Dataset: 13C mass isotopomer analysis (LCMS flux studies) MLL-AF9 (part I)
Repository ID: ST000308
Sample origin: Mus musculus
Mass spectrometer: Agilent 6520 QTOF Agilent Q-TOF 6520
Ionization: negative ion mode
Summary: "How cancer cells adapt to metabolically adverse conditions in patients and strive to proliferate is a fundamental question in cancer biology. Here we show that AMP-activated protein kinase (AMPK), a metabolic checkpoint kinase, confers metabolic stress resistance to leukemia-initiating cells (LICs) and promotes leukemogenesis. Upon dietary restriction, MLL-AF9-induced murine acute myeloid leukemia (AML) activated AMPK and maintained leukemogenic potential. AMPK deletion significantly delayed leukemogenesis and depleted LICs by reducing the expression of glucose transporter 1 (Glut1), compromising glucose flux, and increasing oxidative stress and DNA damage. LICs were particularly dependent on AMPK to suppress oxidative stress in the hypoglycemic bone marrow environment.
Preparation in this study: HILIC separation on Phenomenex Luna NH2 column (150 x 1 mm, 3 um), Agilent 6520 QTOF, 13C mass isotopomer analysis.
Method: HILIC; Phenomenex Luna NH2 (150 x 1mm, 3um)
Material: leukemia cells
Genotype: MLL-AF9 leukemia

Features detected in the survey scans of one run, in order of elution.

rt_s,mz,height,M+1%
1277,197.806,1.5e3,-
1278,157.120,1.8e3,-
1279,488.272,1.1e3,-
1280,248.970,3.8e3,-
1281,210.929,3.3e3,-
1281,174.953,2.0e3,-
1282,277.930,1.8e3,-
1283,307.078,1.2e3,-
1284,329.091,1.4e3,-
1284,278.928,1.3e3,-
1284,444.237,1.2e3,-
1286,261.057,1.2e3,-
1288,174.951,1.7e3,-
1289,288.910,1.2e3,-
1290,196.902,1.9e3,-
1291,233.923,2.0e3,-
1291,334.914,1.1e3,-
1292,192.956,1.6e3,-
1292,325.028,1.3e3,-
1292,472.248,1.3e3,-
1295,234.921,1.7e3,-
1296,338.895,1.7e3,-
1297,636.248,1.6e3,-
1297,501.264,1.6e3,-
1299,635.249,1.5e3,-
1300,670.227,1.5e3,-
1301,214.912,2.5e3,21
1301,436.888,1.3e3,-
1301,274.053,1.3e3,-
1302,513.295,1.3e3,-
1302,517.266,1.2e3,-
1305,207.067,1.8e3,-
1306,155.944,1.2e3,-
1307,331.097,1.2e3,-
1308,489.273,1.7e3,-
1308,263.004,1.2e3,-
1310,484.877,2.0e3,-
1310,275.931,1.9e3,-
1310,233.923,1.7e3,-
1312,278.928,1.4e3,-
1313,331.096,1.3e3,-
1315,318.886,2.0e3,-
1315,333.914,1.6e3,-
1316,362.892,1.7e3,-
1316,470.254,1.7e3,-
1316,515.280,1.4e3,-
1316,433.894,1.2e3,-
1316,442.870,1.1e3,-
1318,248.972,2.5e3,-
1319,434.891,2.4e3,-
1319,382.902,1.6e3,-
1319,283.264,1.3e3,-
1321,672.220,1.3e3,-
1325,338.891,1.4e3,-
1327,174.951,1.7e3,-
1330,333.913,1.6e3,-
1331,234.922,2.0e3,-
1331,636.243,1.5e3,-
1335,435.891,1.2e3,-
1337,292.887,1.1e3,-
1338,195.031,1.2e3,-
1339,307.075,1.3e3,-
1341,483.881,1.4e3,-
1342,275.932,2.2e3,-
1344,288.907,1.2e3,-
1345,292.888,1.4e3,-
1349,196.901,2.2e3,-
1352,283.262,1.3e3,-
1354,345.088,1.2e3,-
1356,311.909,3.8e3,-
1357,174.957,2.3e3,-
1358,315.903,1.2e3,-
1358,261.918,1.2e3,-
1361,214.912,2.9e3,-
1363,544.844,1.3e3,-
1364,439.871,2.4e3,-
1365,288.912,1.2e3,-
1366,286.907,2.0e3,15
1367,198.952,3.1e3,-
1367,435.891,1.2e3,-
1368,249.035,1.6e3,-
1372,197.805,1.3e3,-
1375,313.906,3.8e3,-
1376,335.900,2.7e3,-
1377,277.928,1.6e3,-
1377,433.892,1.3e3,-
1380,805.982,4.0e3,-
1381,379.907,3.4e3,-
1381,288.907,1.3e3,-
1383,292.889,1.5e3,-
1387,381.904,2.0e3,-
1387,442.867,1.4e3,-
1389,278.928,1.2e3,-
1391,439.873,2.5e3,-
1391,207.067,1.8e3,-
1391,635.247,1.1e3,-
1393,174.954,2.7e3,-
1395,544.845,1.2e3,-
1398,263.002,1.3e3,-
1398,470.256,1.2e3,-
1399,292.890,1.6e3,-
1399,249.038,1.5e3,-
1403,329.094,1.2e3,-
1404,255.230,1.9e3,-
1405,197.807,1.2e3,-
1418,263.003,1.2e3,-
1420,156.943,1.2e3,-
1424,209.932,1.3e3,-
1431,470.255,1.1e3,-
1432,277.929,1.5e3,-
1436,318.885,2.1e3,-
1437,441.870,1.9e3,-
1438,248.970,1.7e3,-
1440,207.067,1.9e3,-
1440,288.908,1.3e3,-
1441,263.007,1.2e3,-
1447,292.888,1.9e3,-
1447,249.033,1.7e3,-
1447,434.888,1.5e3,-
1447,192.956,1.2e3,-
1453,263.003,1.5e3,-
1462,249.032,1.2e3,-
1464,234.921,2.3e3,-
1464,278.929,1.2e3,-
1471,249.036,1.5e3,-
1473,261.918,1.1e3,-
1475,805.984,3.7e3,16
1475,283.261,1.4e3,-
1475,141.016,1.3e3,-
1477,335.900,3.3e3,-
1477,338.897,1.8e3,-
1481,381.902,1.3e3,-
1483,379.905,2.2e3,-
1492,345.086,1.2e3,-
1500,331.098,1.3e3,-
1501,388.129,1.2e3,-
1502,263.006,1.4e3,-
1502,329.092,1.2e3,-
1503,333.914,1.3e3,-
1504,249.036,1.4e3,-
1505,255.231,1.5e3,-
1513,337.896,3.1e3,-
1522,263.002,1.4e3,-
1525,288.907,1.4e3,-
1527,318.886,1.5e3,-
1529,277.929,1.2e3,-
1530,196.901,1.8e3,-
1531,263.003,1.5e3,-
1533,981.019,2.6e3,-
1533,214.915,1.8e3,-
1533,997.013,1.5e3,-
1534,275.933,1.5e3,-
1534,195.032,1.2e3,-
1541,388.129,1.2e3,-
1542,209.932,1.5e3,-
1543,470.252,1.1e3,-
1547,338.894,2.3e3,-
1549,518.847,1.2e3,-
1551,263.007,1.2e3,-
1552,288.907,1.6e3,-
1559,311.909,3.4e3,-
1559,248.971,1.2e3,-
1560,396.862,2.3e3,-
1561,434.891,1.2e3,-
1562,275.932,1.6e3,-
1565,277.928,1.3e3,-
1567,318.886,1.7e3,25
1567,331.098,1.2e3,-
1571,234.921,2.5e3,-
1573,263.003,1.9e3,-
1573,274.878,1.1e3,-
1575,315.903,1.3e3,-
1576,233.922,2.7e3,-
1576,156.943,1.9e3,-
1576,509.175,1.3e3,-
1577,423.092,1.5e3,-
1577,261.056,1.2e3,-
1578,173.955,3.8e3,-
1579,162.836,2.1e3,-
1579,288.908,1.8e3,-
1580,286.909,3.4e3,-
1580,196.902,1.5e3,-
1581,466.143,1.3e3,-
1582,292.889,3.2e3,-
1582,174.954,3.2e3,-
1582,437.107,1.4e3,-
1582,607.235,1.2e3,-
1582,477.255,1.1e3,-
1583,634.255,2.0e3,-
1583,541.279,1.3e3,-
1584,248.969,2.3e3,-
1584,502.251,1.4e3,-
1585,527.277,2.1e3,-
1585,644.335,1.2e3,62
1586,531.276,1.6e3,-
1586,650.300,1.3e3,-
1586,591.236,1.3e3,-
1586,550.205,1.2e3,-
1586,536.206,1.1e3,-
1587,678.314,2.4e3,-
1587,682.316,2.4e3,-
1587,723.352,2.2e3,-
1587,155.945,2.1e3,-
1587,840.385,1.5e3,81
1587,636.304,1.4e3,-
1587,735.354,1.3e3,-
1588,707.354,3.2e3,-
1588,680.312,2.9e3,-
1588,703.335,2.5e3,61
1588,648.305,1.8e3,-
1588,696.317,1.8e3,-
1588,310.899,1.5e3,-
1588,722.352,1.2e3,-
1589,160.840,2.5e3,-
1589,692.331,2.0e3,-
1589,719.344,2.0e3,-
1589,708.348,1.9e3,-
1589,856.408,1.4e3,-
1589,722.341,1.3e3,-
1589,684.311,1.2e3,-
1589,917.424,1.2e3,-
1589,619.301,1.1e3,-
1589,219.845,1.1e3,-
1589,652.299,1.1e3,-
1590,705.342,2.9e3,62
1590,709.349,2.5e3,-
1590,662.318,2.4e3,-
1590,268.154,2.4e3,-
1590,681.330,2.0e3,-
1590,737.353,1.9e3,-
1590,695.332,1.8e3,-
1590,488.257,1.7e3,-
1590,795.378,1.5e3,-
1590,853.409,1.4e3,-
1590,770.362,1.3e3,-
1590,809.427,1.2e3,-
1590,813.397,1.2e3,-
1590,827.401,1.2e3,-
1590,616.239,1.2e3,-
1591,739.355,2.2e3,-
1591,736.352,2.1e3,-
1591,738.350,2.0e3,-
1591,857.414,1.8e3,-
1591,740.344,1.4e3,-
1591,550.119,1.3e3,-
1591,726.342,1.3e3,-
1591,766.372,1.2e3,-
1591,731.352,1.2e3,-
1592,174.955,2.7e3,-
1592,680.323,2.5e3,-
1592,725.350,2.1e3,-
1592,855.426,2.0e3,-
1592,710.337,2.0e3,-
1592,683.333,1.8e3,-
1592,694.334,1.7e3,-
1592,543.279,1.7e3,-
1592,329.230,1.6e3,-
1592,534.211,1.5e3,-
1592,724.346,1.4e3,-
1592,794.389,1.4e3,-
1592,548.131,1.2e3,-
1592,883.432,1.1e3,72
1593,711.338,2.3e3,-
1593,679.342,2.2e3,-
1593,634.265,2.0e3,-
1593,767.368,1.7e3,58
1593,727.349,1.6e3,66
1593,690.338,1.6e3,-
1593,199.804,1.5e3,-
1593,779.392,1.4e3,-
1593,720.366,1.3e3,-
1593,700.331,1.3e3,-
1593,618.322,1.2e3,-
1593,858.393,1.2e3,-
1593,743.354,1.2e3,-
1594,162.838,2.4e3,-
1594,839.412,2.1e3,-
1594,713.333,1.7e3,-
1594,741.357,1.7e3,-
1594,171.137,1.4e3,-
1594,903.415,1.2e3,89
1594,165.040,1.2e3,-
1594,768.366,1.1e3,-
1594,796.379,1.1e3,-
1594,331.108,1.1e3,-
1595,691.343,3.0e3,62
1595,677.338,2.4e3,-
1595,873.410,1.9e3,-
1595,505.269,1.8e3,-
1595,698.333,1.5e3,-
1595,891.405,1.4e3,52
1595,783.377,1.3e3,-
1595,871.423,1.2e3,-
1595,518.263,1.1e3,-
1596,197.806,2.7e3,-
1596,740.355,1.4e3,-
1596,671.325,1.4e3,-
1596,676.334,1.4e3,-
1596,280.981,1.1e3,-
1597,689.349,3.6e3,-
1597,755.371,2.7e3,50
1597,635.349,1.8e3,-
1597,646.307,1.8e3,-
1597,754.372,1.8e3,-
1597,771.368,1.6e3,-
1597,781.386,1.5e3,-
1597,712.329,1.3e3,-
1597,789.349,1.3e3,74
1597,831.372,1.2e3,-
1598,699.345,2.3e3,46
1598,947.434,1.8e3,-
1598,545.286,1.7e3,-
1598,965.429,1.3e3,62
1598,696.331,1.2e3,-
1598,933.426,1.2e3,-
1598,815.387,1.1e3,-
1598,833.364,1.1e3,-
1598,856.424,1.1e3,-
1599,949.436,1.5e3,57
1599,682.326,1.4e3,-
1600,753.375,3.0e3,-
1600,837.421,2.8e3,-
1600,637.329,1.2e3,-
1601,697.344,3.3e3,-
1601,661.369,3.1e3,-
1601,351.228,2.1e3,-
1601,729.352,1.4e3,-
1601,477.263,1.4e3,-
1601,518.270,1.2e3,-
1601,757.363,1.2e3,-
1601,859.398,1.2e3,-
1601,861.389,1.1e3,-
1602,501.264,3.8e3,-
1602,315.252,2.6e3,-
1602,690.348,1.9e3,-
1602,675.340,1.9e3,-
1602,791.356,1.5e3,-
1602,847.389,1.3e3,-
1602,997.018,1.3e3,-
1602,967.426,1.3e3,-
1602,501.162,1.2e3,-
1603,929.432,2.4e3,58
1603,693.345,1.9e3,-
1603,460.228,1.9e3,-
1603,516.277,1.9e3,-
1603,514.292,1.7e3,-
1603,789.356,1.5e3,-
1603,915.416,1.2e3,-
1604,1028.343,1.3e3,-
1604,444.972,1.3e3,-
1604,903.424,1.2e3,-
1605,501.665,2.9e3,64
1605,664.329,2.7e3,-
1605,358.156,1.9e3,-
1605,380.975,1.9e3,-
1605,811.408,1.6e3,-
1605,513.661,1.4e3,-
1605,403.186,1.2e3,-
1606,446.232,1.7e3,-
1606,713.341,1.5e3,-
1606,401.195,1.5e3,-
1606,360.145,1.3e3,-
1606,502.664,1.2e3,-
1606,605.336,1.2e3,-
1607,1004.341,3.4e3,61
1607,499.278,2.6e3,-
1607,727.357,1.8e3,-
1607,620.296,1.6e3,-
1607,423.093,1.4e3,-
1607,544.297,1.1e3,-
1608,514.670,3.8e3,52
1608,513.293,3.8e3,-
1608,1030.353,3.3e3,42
1608,195.810,2.2e3,-
1608,494.967,1.7e3,-
1608,845.398,1.4e3,55
1608,905.409,1.3e3,-
1609,455.132,4.1e3,32
1609,663.344,3.4e3,-
1609,502.256,2.6e3,-
1609,875.404,1.9e3,-
1609,500.268,1.6e3,-
1609,637.335,1.4e3,-
1609,490.270,1.3e3,-
1610,363.053,2.4e3,-
1610,679.219,2.0e3,-
1610,679.333,1.8e3,-
1610,474.231,1.6e3,-
1610,365.097,1.6e3,-
1610,331.101,1.5e3,-
1610,711.333,1.5e3,-
1610,430.990,1.3e3,-
1611,529.287,3.5e3,45
1611,562.119,2.2e3,-
1611,349.073,1.7e3,-
1611,544.965,1.7e3,-
1611,480.970,1.4e3,-
1612,227.201,3.7e3,-
1612,393.030,3.2e3,31
1612,446.020,2.3e3,-
